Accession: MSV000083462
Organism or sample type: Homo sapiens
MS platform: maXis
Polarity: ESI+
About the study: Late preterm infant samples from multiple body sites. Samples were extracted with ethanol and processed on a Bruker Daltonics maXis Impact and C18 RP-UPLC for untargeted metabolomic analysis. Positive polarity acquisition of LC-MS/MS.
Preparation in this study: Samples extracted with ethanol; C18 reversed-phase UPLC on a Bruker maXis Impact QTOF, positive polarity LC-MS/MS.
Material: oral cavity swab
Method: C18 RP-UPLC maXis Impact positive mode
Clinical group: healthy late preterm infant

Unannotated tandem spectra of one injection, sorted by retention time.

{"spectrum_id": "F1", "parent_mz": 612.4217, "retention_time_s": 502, "mz": [612.422, 610.433, 609.916, 609.422, 609.340, 561.249, 543.241, 515.250, 505.325, 447.295, 429.285, 417.240, 389.251, 389.169, 331.210, 317.173, 315.101, 313.207, 284.271, 283.264, 275.029, 269.140, 265.120, 259.038, 233.177, 209.059, 180.988, 179.070, 175.131, 117.093, 99.010], "intensity": [100, 2, 3, 4, 3, 2, 1, 1, 1, 3, 1, 1, 1, 1, 1, 3, 1, 1, 2, 5, 1, 3, 1, 2, 1, 1, 4, 1, 2, 3, 2]}

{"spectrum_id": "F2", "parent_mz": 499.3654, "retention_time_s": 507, "mz": [499.365, 497.378, 497.292, 496.578, 496.373, 143.069, 123.120], "intensity": [100, 7, 2, 6, 3, 2, 2]}

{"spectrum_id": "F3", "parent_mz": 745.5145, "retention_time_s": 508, "mz": [745.516, 743.523, 743.417, 742.564, 742.502, 742.423, 669.385, 663.437, 605.552, 433.341, 411.365, 311.284, 310.285, 309.282, 184.075, 177.113, 175.096, 133.087], "intensity": [100, 1, 1, 1, 1, 1, 1, 1, 1, 1, 1, 1, 3, 2, 1, 1, 1, 1]}

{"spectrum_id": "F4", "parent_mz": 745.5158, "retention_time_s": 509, "mz": [745.515, 743.479, 742.518, 742.468, 605.555, 365.138, 337.102, 311.292, 310.287, 309.284, 267.268, 184.075, 133.086, 121.104], "intensity": [100, 2, 1, 1, 1, 1, 1, 1, 3, 3, 1, 6, 1, 1]}

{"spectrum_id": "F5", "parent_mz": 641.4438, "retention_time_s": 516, "mz": [641.443, 639.454, 638.913, 638.433, 621.423, 563.377, 546.385, 505.338, 448.300, 447.291, 397.226, 390.259, 389.255, 337.108, 331.208, 326.205, 325.203, 313.200, 305.154, 297.281, 233.175, 186.125, 175.134, 157.105, 133.093, 117.093, 115.077, 109.104, 107.089], "intensity": [100, 2, 1, 2, 1, 1, 1, 2, 1, 2, 1, 1, 2, 4, 1, 1, 6, 2, 1, 2, 2, 1, 4, 1, 1, 4, 1, 1, 1]}

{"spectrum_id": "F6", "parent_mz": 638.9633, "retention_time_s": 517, "mz": [637.426, 637.365, 636.428, 635.418, 621.424, 563.379, 505.340, 448.306, 447.296, 389.256, 371.238, 337.110, 331.211, 326.206, 325.201, 313.200, 305.161, 297.283, 255.157, 233.174, 199.136, 186.125, 175.135, 157.123, 117.092, 115.075, 81.031], "intensity": [27, 11, 21, 31, 31, 34, 47, 20, 47, 31, 12, 57, 14, 10, 100, 15, 15, 11, 19, 35, 17, 15, 43, 12, 84, 14, 9]}

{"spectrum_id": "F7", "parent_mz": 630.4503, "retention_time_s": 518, "mz": [628.449, 627.444, 622.442, 621.428, 619.415, 564.390, 563.382, 561.359, 506.346, 505.342, 487.333, 448.302, 447.297, 429.287, 389.253, 371.243, 333.217, 331.212, 314.204, 313.199, 255.157, 233.176, 186.124, 175.135, 157.107, 149.060, 117.092, 115.078, 99.082, 87.046, 81.031], "intensity": [14, 39, 11, 48, 10, 12, 37, 10, 13, 49, 13, 22, 66, 8, 55, 18, 9, 32, 8, 30, 12, 33, 8, 53, 19, 10, 100, 18, 25, 11, 10]}

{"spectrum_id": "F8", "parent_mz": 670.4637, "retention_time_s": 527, "mz": [670.463, 668.519, 668.458, 668.393, 667.949, 667.895, 667.518, 667.405, 621.426, 563.379, 505.340, 447.297, 425.346, 401.232, 365.138, 331.207, 325.200, 291.219, 233.175, 186.124, 175.135, 163.079, 157.105, 133.086, 117.092], "intensity": [100, 6, 3, 1, 1, 1, 8, 2, 1, 2, 2, 4, 1, 1, 3, 1, 2, 1, 1, 2, 3, 1, 2, 2, 4]}

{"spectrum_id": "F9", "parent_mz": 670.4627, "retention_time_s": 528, "mz": [670.463, 668.938, 668.520, 668.452, 668.402, 667.939, 667.515, 667.466, 667.392, 621.421, 564.383, 563.380, 506.350, 505.343, 487.330, 447.301, 389.257, 371.244, 365.133, 332.215, 331.213, 325.200, 313.205, 255.164, 233.178, 186.125, 175.133, 157.104, 117.092, 99.082], "intensity": [100, 1, 2, 1, 1, 1, 4, 2, 1, 2, 1, 1, 1, 2, 1, 2, 3, 1, 1, 1, 1, 1, 1, 1, 1, 1, 2, 1, 3, 1]}

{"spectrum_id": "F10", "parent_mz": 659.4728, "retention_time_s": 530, "mz": [657.493, 656.472, 622.429, 621.426, 619.408, 564.382, 563.381, 561.361, 506.341, 505.341, 503.332, 448.301, 447.296, 445.288, 429.284, 389.253, 387.239, 371.244, 331.215, 314.207, 313.199, 291.218, 255.158, 233.176, 197.117, 186.125, 177.117, 176.136, 175.135, 159.137, 157.123, 157.104, 117.092, 115.076, 108.088, 99.082], "intensity": [57, 9, 15, 56, 15, 14, 54, 8, 23, 61, 12, 13, 63, 9, 11, 77, 9, 18, 42, 9, 29, 14, 19, 31, 9, 17, 9, 12, 83, 9, 36, 26, 100, 13, 12, 16]}

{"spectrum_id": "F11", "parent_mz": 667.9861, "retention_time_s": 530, "mz": [666.429, 665.500, 665.437, 664.468, 622.425, 621.428, 564.387, 563.383, 505.339, 448.296, 447.298, 429.290, 407.213, 389.252, 371.247, 365.138, 337.112, 332.208, 331.208, 325.202, 313.202, 255.158, 233.178, 186.125, 176.141, 175.134, 157.124, 157.104, 118.097, 117.092, 115.076, 99.082], "intensity": [28, 58, 31, 15, 16, 29, 15, 44, 49, 17, 63, 17, 19, 41, 17, 30, 17, 12, 27, 12, 38, 17, 55, 30, 13, 66, 32, 25, 12, 100, 15, 31]}

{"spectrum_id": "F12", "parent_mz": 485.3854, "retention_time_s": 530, "mz": [485.386, 483.349, 466.388, 163.078], "intensity": [100, 4, 3, 2]}

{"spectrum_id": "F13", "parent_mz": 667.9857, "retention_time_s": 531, "mz": [666.418, 665.505, 664.473, 622.426, 621.426, 603.416, 564.389, 563.384, 561.364, 506.341, 505.340, 447.298, 407.210, 390.256, 389.252, 371.240, 365.138, 331.215, 325.203, 313.202, 291.219, 255.155, 233.177, 215.149, 186.124, 176.138, 175.133, 157.103, 117.092, 115.075, 99.081], "intensity": [16, 71, 14, 18, 36, 12, 22, 34, 12, 17, 78, 44, 27, 23, 70, 17, 40, 33, 27, 21, 13, 16, 47, 15, 37, 13, 67, 37, 100, 21, 25]}

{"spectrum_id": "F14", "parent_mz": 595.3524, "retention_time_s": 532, "mz": [595.350, 593.421, 593.337, 593.233, 592.413, 539.287, 538.271, 537.274, 493.290, 481.210, 463.195, 391.213, 261.129, 199.137, 133.087], "intensity": [68, 24, 100, 5, 11, 6, 6, 22, 5, 11, 7, 6, 10, 8, 4]}

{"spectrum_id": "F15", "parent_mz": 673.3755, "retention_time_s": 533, "mz": [673.375, 671.467, 670.964, 670.463, 669.959, 407.208], "intensity": [18, 40, 85, 100, 20, 7]}

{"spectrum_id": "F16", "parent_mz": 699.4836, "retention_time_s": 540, "mz": [699.484, 697.976, 697.527, 697.470, 696.473, 680.469, 679.462, 621.418, 564.385, 563.376, 506.343, 505.333, 447.293, 401.238, 390.258, 389.253, 371.238, 337.109, 331.213, 313.201, 311.300, 255.154, 233.176, 186.124, 175.134, 157.124, 157.104, 133.086, 117.092, 115.076, 99.082], "intensity": [100, 1, 1, 1, 1, 1, 1, 1, 1, 2, 1, 3, 4, 1, 1, 3, 1, 1, 1, 1, 1, 1, 1, 1, 2, 1, 1, 1, 4, 1, 1]}

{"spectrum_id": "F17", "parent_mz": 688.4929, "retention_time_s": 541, "mz": [686.963, 686.455, 685.482, 680.467, 679.465, 622.422, 621.420, 564.381, 563.380, 561.368, 506.346, 505.338, 503.324, 448.300, 447.296, 390.253, 389.253, 371.244, 331.209, 313.200, 291.222, 255.159, 234.180, 233.177, 186.125, 175.134, 157.123, 157.105, 117.092, 115.076, 108.086, 99.081, 87.047, 81.034], "intensity": [21, 45, 14, 13, 29, 13, 30, 16, 47, 9, 17, 52, 10, 12, 56, 13, 58, 17, 22, 29, 16, 12, 9, 38, 20, 94, 25, 20, 100, 22, 12, 22, 9, 10]}

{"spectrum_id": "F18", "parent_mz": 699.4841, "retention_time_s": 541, "mz": [699.484, 697.489, 696.467, 680.477, 679.469, 621.421, 564.379, 563.381, 506.340, 505.341, 448.298, 447.295, 445.283, 390.258, 389.254, 371.240, 339.292, 331.211, 313.200, 234.181, 233.177, 186.124, 175.133, 157.104, 117.092, 115.077, 99.081], "intensity": [100, 1, 1, 1, 2, 2, 1, 2, 1, 2, 1, 4, 1, 1, 3, 1, 1, 1, 1, 1, 1, 1, 3, 2, 3, 1, 1]}

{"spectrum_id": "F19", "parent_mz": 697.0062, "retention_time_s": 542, "mz": [695.477, 694.466, 693.460, 680.475, 679.469, 621.420, 563.380, 506.343, 505.343, 448.304, 447.294, 401.231, 390.255, 389.254, 371.245, 331.209, 313.201, 311.298, 291.218, 244.165, 234.177, 233.178, 215.150, 186.126, 175.134, 157.104, 117.092, 115.075, 108.087, 99.081, 87.047, 81.032], "intensity": [62, 62, 92, 21, 49, 37, 51, 33, 84, 26, 74, 14, 20, 80, 21, 25, 34, 14, 24, 16, 14, 60, 15, 22, 87, 55, 100, 21, 16, 15, 13, 17]}

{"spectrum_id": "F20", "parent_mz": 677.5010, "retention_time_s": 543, "mz": [366.143, 365.138, 338.111, 337.106, 175.134, 157.122, 117.092, 115.077, 108.087, 99.082, 87.046], "intensity": [16, 100, 7, 48, 8, 7, 13, 4, 8, 4, 5]}

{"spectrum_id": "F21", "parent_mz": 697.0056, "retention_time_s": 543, "mz": [695.472, 694.467, 694.401, 693.458, 680.473, 679.465, 622.424, 621.422, 564.378, 563.382, 506.344, 505.343, 503.332, 448.301, 447.296, 445.283, 429.287, 390.260, 389.253, 371.245, 331.212, 313.199, 233.177, 215.146, 211.092, 186.123, 175.133, 157.122, 157.104, 117.092, 115.075, 99.082, 87.045], "intensity": [39, 69, 10, 100, 14, 19, 11, 24, 16, 31, 20, 58, 10, 13, 60, 8, 11, 11, 45, 17, 17, 23, 33, 15, 10, 24, 43, 22, 22, 61, 14, 16, 9]}

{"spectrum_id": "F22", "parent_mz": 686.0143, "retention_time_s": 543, "mz": [680.469, 679.466, 677.451, 622.431, 621.422, 619.408, 564.382, 563.383, 506.341, 505.341, 503.323, 483.373, 447.294, 445.282, 429.284, 397.224, 390.255, 389.252, 387.237, 371.245, 331.211, 313.201, 291.217, 255.157, 233.176, 227.129, 186.124, 175.135, 157.123, 157.105, 137.107, 117.092, 115.075, 108.088, 99.081, 87.046], "intensity": [13, 47, 11, 11, 48, 12, 12, 55, 20, 75, 16, 15, 90, 24, 11, 17, 27, 98, 11, 24, 38, 26, 19, 16, 41, 24, 25, 81, 27, 14, 15, 100, 46, 17, 28, 18]}

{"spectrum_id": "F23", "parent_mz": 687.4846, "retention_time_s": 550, "mz": [685.971, 685.462, 684.962, 684.459, 677.457, 661.455, 447.292, 445.280, 387.238, 311.184, 175.132, 173.119, 157.121, 117.091, 115.077], "intensity": [8, 32, 66, 100, 5, 7, 5, 8, 6, 5, 4, 5, 4, 7, 29]}

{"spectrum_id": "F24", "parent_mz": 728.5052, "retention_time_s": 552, "mz": [728.505, 726.535, 725.968, 725.553, 725.476, 725.411, 724.969, 724.484, 680.472, 679.464, 622.429, 621.425, 564.389, 563.380, 561.364, 506.335, 505.340, 448.303, 447.297, 390.257, 389.255, 371.241, 331.212, 313.202, 233.176, 215.142, 186.125, 184.072, 177.119, 175.133, 157.105, 117.091, 115.075, 99.080, 81.032], "intensity": [100, 1, 1, 1, 4, 1, 3, 1, 1, 2, 1, 2, 1, 3, 1, 1, 3, 1, 5, 1, 3, 1, 2, 1, 2, 1, 3, 1, 1, 3, 1, 3, 1, 1, 1]}

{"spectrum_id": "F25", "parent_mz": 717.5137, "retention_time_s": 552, "mz": [717.510, 715.532, 715.489, 680.470, 679.465, 622.421, 621.425, 564.381, 563.381, 561.361, 506.344, 505.340, 503.326, 487.328, 448.298, 447.297, 445.275, 429.286, 390.254, 389.253, 371.239, 331.211, 314.204, 313.202, 291.218, 233.177, 186.124, 184.073, 175.133, 157.123, 157.105, 118.096, 117.092, 115.076, 108.087, 99.082], "intensity": [15, 23, 10, 9, 29, 17, 46, 13, 52, 7, 11, 56, 7, 10, 14, 62, 8, 9, 13, 46, 14, 18, 6, 14, 10, 33, 26, 12, 60, 32, 19, 7, 100, 16, 14, 23]}

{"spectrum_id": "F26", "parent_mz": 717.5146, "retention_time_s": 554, "mz": [717.504, 715.520, 680.471, 679.464, 622.423, 621.424, 603.412, 564.383, 563.379, 561.364, 506.342, 505.338, 503.322, 448.299, 447.297, 445.278, 429.286, 390.257, 389.254, 387.241, 371.243, 331.211, 313.200, 255.157, 234.179, 233.176, 186.126, 184.074, 176.137, 175.134, 157.123, 157.102, 137.109, 117.092, 115.077, 99.081], "intensity": [10, 10, 13, 35, 15, 39, 8, 13, 58, 11, 20, 77, 12, 19, 82, 14, 13, 15, 59, 10, 16, 24, 22, 9, 9, 43, 22, 10, 10, 78, 32, 21, 12, 100, 24, 24]}

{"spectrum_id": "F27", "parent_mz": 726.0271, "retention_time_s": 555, "mz": [724.470, 724.404, 723.402, 680.469, 679.464, 622.429, 621.426, 619.407, 564.377, 563.379, 561.361, 506.338, 505.338, 503.327, 487.322, 448.297, 447.294, 429.286, 390.251, 389.253, 387.239, 371.245, 331.210, 313.198, 291.220, 233.175, 215.145, 186.125, 175.133, 157.121, 157.104, 117.092, 115.076, 99.081], "intensity": [77, 52, 82, 16, 55, 19, 60, 13, 23, 70, 13, 24, 79, 14, 14, 29, 72, 17, 19, 84, 12, 19, 39, 33, 24, 47, 23, 65, 88, 28, 43, 100, 32, 29]}

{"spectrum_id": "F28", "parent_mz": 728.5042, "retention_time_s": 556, "mz": [728.504, 725.475, 724.969, 680.472, 679.467, 622.425, 621.421, 619.405, 564.385, 563.381, 506.340, 505.338, 448.299, 447.294, 390.259, 389.253, 371.243, 337.108, 331.208, 313.201, 255.157, 244.167, 233.175, 215.144, 186.125, 175.133, 157.122, 157.103, 117.091, 115.076, 99.082], "intensity": [100, 1, 1, 1, 2, 1, 3, 1, 1, 2, 1, 3, 1, 4, 1, 4, 1, 2, 1, 1, 1, 1, 2, 1, 2, 3, 1, 1, 3, 1, 1]}

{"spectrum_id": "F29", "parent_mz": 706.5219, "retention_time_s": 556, "mz": [703.520, 703.462, 702.962, 651.341, 577.258, 367.269, 367.144, 366.144, 365.137, 337.104, 233.175, 184.074, 175.133, 166.130, 157.122, 137.107, 117.092, 115.075, 108.086, 99.082, 87.045], "intensity": [7, 12, 9, 10, 5, 4, 5, 19, 100, 5, 14, 4, 36, 10, 23, 9, 35, 21, 24, 14, 19]}

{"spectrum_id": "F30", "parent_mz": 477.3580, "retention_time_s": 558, "mz": [477.358, 475.332, 474.318, 419.266, 418.260, 417.258, 363.201, 362.199, 361.195, 338.110, 337.100, 307.138, 306.134, 305.131, 250.071, 249.068, 147.120], "intensity": [100, 5, 5, 7, 21, 7, 17, 87, 23, 5, 9, 8, 35, 29, 19, 12, 6]}

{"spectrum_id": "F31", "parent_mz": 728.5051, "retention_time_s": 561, "mz": [728.503, 726.984, 726.495, 725.500, 725.403, 724.395, 680.469, 679.464, 621.416, 619.397, 570.474, 569.502, 563.373, 505.332, 448.297, 447.301, 445.284, 389.256, 387.237, 365.160, 339.292, 337.107, 331.214, 313.203, 311.185, 185.119, 175.134, 157.120, 156.101, 117.092, 115.077, 81.032], "intensity": [100, 4, 6, 4, 3, 1, 1, 2, 2, 1, 2, 1, 2, 2, 1, 2, 1, 2, 2, 1, 2, 2, 2, 1, 1, 1, 2, 2, 1, 5, 3, 2]}

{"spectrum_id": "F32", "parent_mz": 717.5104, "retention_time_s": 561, "mz": [715.528, 715.490, 714.985, 714.485, 713.985, 713.485, 690.989, 679.469, 622.427, 621.420, 619.406, 563.383, 561.375, 505.337, 503.320, 447.294, 445.280, 390.251, 389.247, 387.233, 337.104, 331.211, 329.190, 313.197, 311.187, 233.177, 231.160, 211.094, 185.118, 184.073, 175.132, 173.119, 157.106, 156.097, 117.091, 115.075], "intensity": [15, 15, 18, 75, 100, 6, 5, 7, 7, 7, 9, 7, 7, 9, 8, 16, 14, 4, 8, 11, 4, 6, 6, 5, 8, 6, 5, 4, 6, 9, 12, 6, 7, 5, 14, 30]}

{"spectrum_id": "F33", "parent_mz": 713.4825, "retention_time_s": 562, "mz": [713.482, 711.539, 711.477, 710.525, 710.475, 710.425, 690.979, 690.480, 679.466, 649.422, 622.420, 621.435, 563.378, 515.321, 505.342, 503.324, 447.301, 445.274, 417.250, 389.253, 387.234, 359.205, 341.198, 337.102, 331.207, 311.182, 262.248, 233.175, 211.170, 200.119, 175.133, 157.123, 117.092, 115.076, 99.082, 87.046], "intensity": [100, 6, 2, 2, 2, 2, 2, 1, 2, 1, 1, 2, 2, 2, 5, 2, 2, 3, 2, 1, 3, 1, 1, 2, 1, 1, 1, 2, 1, 2, 1, 1, 4, 5, 1, 4]}

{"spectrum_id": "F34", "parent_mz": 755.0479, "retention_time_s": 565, "mz": [753.505, 752.526, 751.532, 738.510, 737.510, 680.469, 679.462, 622.429, 621.423, 619.398, 564.381, 563.381, 506.338, 505.336, 448.299, 447.295, 445.278, 445.230, 389.254, 371.246, 331.212, 313.200, 291.221, 244.170, 233.176, 215.144, 186.124, 184.072, 175.134, 157.121, 157.105, 117.092, 115.075, 108.086, 99.082], "intensity": [20, 17, 15, 16, 38, 23, 52, 18, 59, 13, 24, 58, 31, 100, 22, 85, 13, 13, 96, 17, 34, 26, 17, 19, 42, 21, 54, 47, 70, 41, 33, 96, 18, 17, 26]}

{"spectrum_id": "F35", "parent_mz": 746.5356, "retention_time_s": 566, "mz": [738.511, 737.508, 680.469, 679.464, 622.429, 621.420, 619.403, 564.382, 563.379, 561.367, 506.342, 505.337, 503.328, 487.329, 448.302, 447.296, 445.281, 429.282, 390.255, 389.252, 371.238, 331.211, 313.200, 291.217, 233.175, 215.146, 186.125, 184.075, 175.134, 157.123, 157.106, 117.092, 115.076, 108.088, 99.080, 81.033], "intensity": [17, 46, 21, 45, 21, 51, 9, 21, 68, 12, 16, 77, 14, 11, 21, 75, 11, 11, 17, 80, 16, 32, 28, 10, 47, 13, 42, 14, 78, 39, 24, 100, 29, 19, 19, 9]}

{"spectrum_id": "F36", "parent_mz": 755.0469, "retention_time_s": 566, "mz": [753.546, 753.497, 738.510, 737.505, 680.467, 679.466, 677.457, 622.430, 621.424, 564.387, 563.381, 506.348, 505.337, 503.314, 448.299, 447.296, 445.272, 390.257, 389.252, 371.243, 331.212, 313.202, 291.219, 255.156, 244.166, 233.175, 215.145, 186.125, 184.075, 175.133, 157.121, 157.106, 117.092, 115.076, 99.082, 81.032], "intensity": [14, 15, 21, 41, 22, 62, 12, 23, 67, 25, 76, 21, 100, 12, 21, 83, 13, 23, 73, 21, 40, 27, 12, 18, 11, 53, 28, 62, 32, 87, 37, 45, 99, 27, 18, 12]}

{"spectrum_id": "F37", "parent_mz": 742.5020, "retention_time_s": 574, "mz": [742.502, 739.576, 737.512, 720.511, 720.002, 719.502, 680.460, 679.461, 621.420, 603.536, 591.372, 563.381, 561.362, 505.337, 503.316, 475.292, 447.295, 445.281, 417.247, 389.253, 387.233, 359.209, 337.110, 233.178, 203.127, 200.124, 197.118, 184.074, 175.133, 173.120, 157.126, 157.106, 117.091, 115.078, 108.086, 87.046], "intensity": [100, 3, 4, 2, 2, 2, 1, 2, 3, 1, 1, 2, 1, 3, 1, 1, 2, 2, 2, 2, 1, 1, 2, 3, 2, 2, 1, 7, 3, 1, 2, 1, 4, 4, 1, 6]}

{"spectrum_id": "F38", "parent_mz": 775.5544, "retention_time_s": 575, "mz": [773.520, 738.512, 737.503, 680.469, 679.465, 622.421, 621.422, 564.385, 563.380, 561.362, 506.346, 505.338, 448.300, 447.294, 429.288, 390.257, 389.254, 371.240, 331.211, 313.200, 291.218, 233.175, 186.125, 184.075, 175.133, 157.123, 157.106, 137.107, 118.095, 117.091, 115.076, 108.086, 101.097, 99.081, 87.046, 81.035], "intensity": [15, 16, 42, 13, 41, 15, 47, 29, 58, 15, 24, 65, 19, 71, 10, 19, 53, 14, 25, 17, 17, 49, 41, 12, 78, 27, 22, 12, 9, 100, 34, 14, 18, 30, 14, 10]}

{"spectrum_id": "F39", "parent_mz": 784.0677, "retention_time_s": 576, "mz": [737.508, 680.466, 679.462, 622.427, 621.416, 619.404, 564.382, 563.380, 506.341, 505.337, 503.324, 448.299, 447.295, 445.286, 390.255, 389.252, 371.240, 331.211, 313.200, 291.218, 273.188, 255.156, 234.181, 233.176, 215.146, 206.142, 186.125, 184.073, 176.137, 175.133, 157.105, 137.105, 117.092, 115.077, 108.086, 99.081], "intensity": [34, 18, 41, 14, 49, 11, 11, 55, 20, 59, 11, 15, 62, 11, 11, 50, 16, 28, 15, 18, 16, 10, 10, 40, 20, 19, 40, 89, 10, 67, 30, 10, 100, 30, 12, 21]}

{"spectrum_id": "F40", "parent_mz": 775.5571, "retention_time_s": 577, "mz": [738.511, 737.507, 680.470, 679.463, 622.424, 621.422, 564.383, 563.380, 506.343, 505.338, 503.319, 448.300, 447.295, 429.284, 390.256, 389.253, 371.241, 331.210, 313.200, 291.218, 255.158, 233.175, 215.165, 215.147, 186.125, 184.072, 175.133, 157.122, 157.104, 137.106, 117.091, 115.076, 108.087, 99.081, 87.045, 81.032], "intensity": [14, 38, 18, 42, 21, 62, 18, 63, 24, 73, 18, 20, 87, 13, 10, 69, 20, 24, 24, 15, 12, 47, 14, 11, 40, 12, 85, 42, 34, 14, 100, 42, 19, 23, 18, 17]}
